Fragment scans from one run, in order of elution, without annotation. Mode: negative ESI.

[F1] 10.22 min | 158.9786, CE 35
114.8912 [1000]; 130.9581 [86]

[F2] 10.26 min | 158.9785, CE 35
114.9245 [1000]; 130.8976 [73]

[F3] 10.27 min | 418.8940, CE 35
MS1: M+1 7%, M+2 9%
304.9258 [1000]; 273.0342 [720]; 307.0179 [263]; 305.9386 [214]; 275.0578 [213]; 290.8782 [193]; 346.9057 [62]; 376.8640 [55]; 290.0199 [49]; 402.8710 [42]
289.1660 [40]; 274.1271 [37]; 375.0161 [32]

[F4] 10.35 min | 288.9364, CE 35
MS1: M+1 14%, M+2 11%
174.8934 [1000]; 244.9799 [263]; 158.9834 [89]

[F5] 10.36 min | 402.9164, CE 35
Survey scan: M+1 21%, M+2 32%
289.0124 [1000]; 273.0045 [44]; 384.9909 [31]

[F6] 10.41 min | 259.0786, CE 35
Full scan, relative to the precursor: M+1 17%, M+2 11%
213.0479 [1000]; 231.0715 [234]; 196.0505 [45]

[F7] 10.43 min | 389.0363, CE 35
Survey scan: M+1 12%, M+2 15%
174.9105 [1000]; 275.0929 [634]; 343.0571 [253]; 158.9149 [124]; 273.1204 [110]; 259.1010 [76]; 345.0220 [53]; 305.0332 [46]; 370.8922 [42]; 370.2532 [37]
130.9316 [35]; 243.1465 [33]

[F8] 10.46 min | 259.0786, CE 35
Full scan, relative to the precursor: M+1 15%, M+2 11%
213.0683 [1000]; 231.1019 [211]; 196.0177 [53]; 174.9624 [48]

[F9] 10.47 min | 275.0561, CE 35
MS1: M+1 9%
229.0445 [1000]; 160.8833 [303]; 247.0364 [274]; 158.9760 [253]; 230.9298 [247]; 155.9422 [194]; 227.0727 [168]; 145.0748 [166]; 173.9390 [63]; 225.1561 [51]
211.9128 [51]; 159.9838 [35]; 229.9558 [35]

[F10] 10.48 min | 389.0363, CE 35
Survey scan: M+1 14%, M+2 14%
174.9426 [1000]; 275.0301 [688]; 304.9712 [227]; 343.0517 [171]; 158.9485 [83]; 259.0527 [65]; 370.7994 [59]; 272.9791 [52]; 345.3473 [42]; 147.1413 [39]
326.9807 [34]; 360.8995 [32]

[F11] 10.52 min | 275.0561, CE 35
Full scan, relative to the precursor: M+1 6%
229.0317 [1000]; 190.9580 [411]; 246.9806 [348]; 156.0018 [317]; 230.7624 [312]; 145.1298 [245]; 161.0312 [206]; 227.1203 [172]; 158.9164 [135]; 224.9762 [103]
211.9575 [95]; 183.0407 [89]; 174.0385 [62]; 257.1274 [45]; 233.0849 [31]

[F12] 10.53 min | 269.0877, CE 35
222.9886 [1000]; 225.0096 [832]; 149.0609 [303]; 201.0779 [280]; 150.9579 [168]; 182.9438 [153]; 251.1433 [116]; 226.9940 [112]; 181.0883 [96]; 223.9549 [81]
226.1640 [79]; 197.0116 [73]; 185.0882 [65]; 179.1648 [37]; 241.2384 [31]

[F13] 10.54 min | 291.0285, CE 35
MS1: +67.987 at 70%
247.0228 [1000]; 245.0839 [909]; 174.9095 [354]; 273.0826 [65]; 272.1907 [39]; 176.9526 [35]

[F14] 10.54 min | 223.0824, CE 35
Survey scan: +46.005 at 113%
162.9689 [1000]; 179.0735 [51]; 205.0417 [30]

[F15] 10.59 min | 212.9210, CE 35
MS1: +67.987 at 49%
128.9921 [1000]

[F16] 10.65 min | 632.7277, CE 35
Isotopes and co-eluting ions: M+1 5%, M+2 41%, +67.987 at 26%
548.3909 [1000]; 464.4821 [655]; 547.7550 [143]; 463.7999 [107]; 296.7424 [90]

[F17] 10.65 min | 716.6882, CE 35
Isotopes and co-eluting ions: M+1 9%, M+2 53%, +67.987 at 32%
548.3204 [1000]; 632.4597 [588]; 464.3488 [565]; 380.6541 [333]; 631.7791 [205]; 296.7601 [76]

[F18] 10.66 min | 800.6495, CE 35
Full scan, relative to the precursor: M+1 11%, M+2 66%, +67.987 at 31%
632.3552 [1000]; 548.5542 [948]; 716.3102 [616]; 464.4781 [391]; 380.7507 [166]; 715.6473 [123]; 547.8827 [107]; 631.5590 [82]; 296.6812 [48]

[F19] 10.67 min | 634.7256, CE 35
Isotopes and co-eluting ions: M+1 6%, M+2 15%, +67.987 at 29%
550.4691 [1000]; 466.3726 [764]; 549.8206 [297]; 464.3423 [243]; 548.3129 [241]; 382.6898 [180]; 465.4448 [43]; 298.9707 [33]

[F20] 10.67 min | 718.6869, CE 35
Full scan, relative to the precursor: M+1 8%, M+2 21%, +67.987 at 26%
550.5197 [1000]; 634.4045 [914]; 548.3986 [442]; 549.8555 [364]; 466.6576 [347]; 382.6824 [321]; 633.5419 [209]; 632.4146 [199]; 464.5601 [182]; 465.9197 [156]
628.8860 [36]; 631.5280 [34]; 296.8857 [34]

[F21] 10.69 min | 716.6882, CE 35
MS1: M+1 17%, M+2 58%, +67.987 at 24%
548.2767 [1000]; 632.3439 [625]; 464.4934 [427]; 631.7407 [107]; 296.8221 [55]; 630.9141 [34]; 547.4838 [33]

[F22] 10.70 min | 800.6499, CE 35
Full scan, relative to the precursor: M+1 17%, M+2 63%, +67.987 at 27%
548.3046 [1000]; 632.4670 [790]; 716.3018 [543]; 464.4840 [383]; 631.7910 [227]; 715.5051 [90]; 296.7992 [34]

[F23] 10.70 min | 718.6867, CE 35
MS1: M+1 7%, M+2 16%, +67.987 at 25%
634.1821 [1000]; 550.3133 [783]; 548.5731 [445]; 464.3054 [417]; 632.5168 [237]; 382.3270 [129]; 549.3243 [67]; 395.9159 [57]; 465.2606 [51]; 212.9469 [30]

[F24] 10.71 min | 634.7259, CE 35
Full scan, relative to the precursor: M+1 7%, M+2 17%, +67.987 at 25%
550.4026 [1000]; 466.4097 [437]; 464.5233 [257]; 548.3641 [156]; 380.6636 [108]; 505.5972 [36]

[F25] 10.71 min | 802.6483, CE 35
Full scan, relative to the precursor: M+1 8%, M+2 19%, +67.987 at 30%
550.4652 [1000]; 718.2184 [774]; 634.5339 [757]; 548.3540 [512]; 633.9239 [372]; 464.3629 [328]; 632.4838 [241]; 466.7300 [190]; 380.6705 [164]; 716.1489 [153]
466.0954 [132]; 631.7917 [117]; 296.7816 [103]; 717.2255 [91]; 549.8062 [77]

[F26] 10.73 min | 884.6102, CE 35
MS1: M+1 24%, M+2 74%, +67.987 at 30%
716.3002 [1000]; 632.3898 [880]; 548.4314 [870]; 800.3381 [423]; 799.6762 [173]; 631.5298 [119]; 715.5593 [114]; 547.7588 [100]

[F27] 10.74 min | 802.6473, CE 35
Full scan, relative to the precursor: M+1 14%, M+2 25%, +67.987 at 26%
634.1980 [1000]; 718.2038 [730]; 550.5613 [726]; 548.3206 [498]; 632.2087 [403]; 464.5463 [255]; 717.3987 [249]; 380.4385 [211]; 549.7685 [207]; 382.6707 [200]
716.3271 [93]; 465.8500 [89]; 633.1663 [85]; 715.7046 [52]; 298.7112 [49]

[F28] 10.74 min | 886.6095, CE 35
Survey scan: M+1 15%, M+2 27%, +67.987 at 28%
718.1368 [1000]; 634.4568 [699]; 802.1026 [577]; 550.5010 [522]; 548.3653 [304]; 632.3036 [302]; 716.1296 [277]; 464.3675 [220]; 633.7165 [198]; 466.5601 [98]
801.1705 [84]; 465.8746 [81]; 547.7324 [61]; 549.3546 [30]

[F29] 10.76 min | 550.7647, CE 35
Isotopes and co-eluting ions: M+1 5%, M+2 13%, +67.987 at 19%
466.4434 [1000]; 382.6542 [468]; 464.4112 [266]; 465.6639 [205]; 381.6649 [108]; 296.7888 [105]; 298.8438 [74]

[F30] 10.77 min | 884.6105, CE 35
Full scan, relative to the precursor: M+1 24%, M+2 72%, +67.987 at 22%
632.2219 [1000]; 716.3351 [960]; 548.5466 [644]; 800.1824 [446]; 464.4635 [342]; 715.4619 [191]; 547.9435 [166]; 799.3712 [76]; 463.8170 [50]; 296.7537 [48]

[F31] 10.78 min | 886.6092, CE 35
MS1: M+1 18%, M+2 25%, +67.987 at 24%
718.2668 [1000]; 634.4217 [946]; 550.4504 [697]; 801.7723 [625]; 548.3400 [598]; 716.2700 [482]; 632.4932 [417]; 633.7316 [368]; 464.3445 [326]; 717.4995 [232]
466.5089 [210]; 802.4483 [193]; 631.7028 [119]; 800.0014 [104]; 715.6075 [78]; 465.8130 [55]; 296.8566 [45]; 549.3969 [40]

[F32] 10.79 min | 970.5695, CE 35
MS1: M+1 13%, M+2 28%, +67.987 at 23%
656.0686 [1000]; 886.1717 [308]

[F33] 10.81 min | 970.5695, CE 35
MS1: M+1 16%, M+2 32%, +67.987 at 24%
805.1862 [1000]

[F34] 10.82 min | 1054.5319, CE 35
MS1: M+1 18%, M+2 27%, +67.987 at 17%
549.4363 [1000]

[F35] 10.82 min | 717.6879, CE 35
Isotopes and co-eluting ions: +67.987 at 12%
632.1142 [1000]; 586.8698 [495]; 296.9912 [324]; 548.6074 [276]

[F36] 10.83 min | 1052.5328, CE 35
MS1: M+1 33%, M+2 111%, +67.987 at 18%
883.9147 [1000]

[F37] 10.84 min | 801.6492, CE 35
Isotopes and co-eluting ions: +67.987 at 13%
549.4314 [1000]; 632.9703 [880]; 717.0400 [374]; 548.4148 [251]; 717.6782 [209]; 381.8262 [134]; 380.6542 [128]; 633.5988 [123]; 715.5972 [54]

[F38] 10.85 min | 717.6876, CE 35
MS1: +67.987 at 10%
610.5659 [1000]

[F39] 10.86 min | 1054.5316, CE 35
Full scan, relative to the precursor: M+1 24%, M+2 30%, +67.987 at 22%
970.2684 [1000]; 802.1123 [145]

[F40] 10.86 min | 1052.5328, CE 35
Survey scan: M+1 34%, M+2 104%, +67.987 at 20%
949.4308 [1000]; 968.1467 [148]

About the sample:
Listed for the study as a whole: Petroselinum crispum, blank sample
Acquired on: LTQ-FT (Thermo Fisher Scientific)
Sample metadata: treatment: greenhouse grown; tissue: shoot; organism: Petroselinum crispum; cultivar: Paramount
Dataset: LC-MS analysis of parsley
Accession: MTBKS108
